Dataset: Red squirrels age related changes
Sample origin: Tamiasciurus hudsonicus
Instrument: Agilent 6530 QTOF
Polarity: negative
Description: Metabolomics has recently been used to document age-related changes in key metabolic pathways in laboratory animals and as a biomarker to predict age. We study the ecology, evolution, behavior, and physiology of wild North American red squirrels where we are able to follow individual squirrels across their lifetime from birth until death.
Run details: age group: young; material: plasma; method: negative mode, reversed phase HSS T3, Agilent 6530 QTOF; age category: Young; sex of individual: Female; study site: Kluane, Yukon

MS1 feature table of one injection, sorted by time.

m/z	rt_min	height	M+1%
794.536	25.37	3.0e3	-
840.609	25.37	2.1e3	77
910.527	25.37	1.4e3	-
688.566	25.37	1.4e3	36
947.504	25.37	1.1e3	-
184.912	25.37	1.0e3	-
955.558	25.37	1.0e3	-
842.539	25.38	4.1e3	58
936.594	25.38	2.9e3	63
381.374	25.38	1.6e3	-
155.866	25.38	1.5e3	-
863.579	25.38	1.5e3	-
487.305	25.38	1.2e3	-
927.566	25.38	1.1e3	-
892.604	25.39	1.9e3	50
675.477	25.39	1.8e3	48
994.569	25.39	9.8e2	-
780.563	25.40	2.0e3	48
685.506	25.41	1.6e3	48
715.575	25.42	1.7e3	-
916.558	25.42	1.4e3	-
915.572	25.42	1.2e3	-
159.977	25.42	1.1e3	-
930.556	25.42	1.1e3	-
940.580	25.42	1.0e3	-
871.606	25.43	4.5e3	72
159.947	25.43	2.6e3	-
147.927	25.43	2.2e3	-
834.559	25.43	2.1e3	55
795.594	25.43	1.8e3	-
148.927	25.43	9.8e2	-
171.945	25.44	1.9e3	21
948.596	25.45	5.1e3	53
883.585	25.45	1.7e3	-
873.591	25.45	1.4e3	-
938.573	25.45	1.1e3	-
870.584	25.46	3.6e3	-
636.558	25.46	3.4e3	48
794.581	25.46	2.6e3	-
861.556	25.46	2.5e3	-
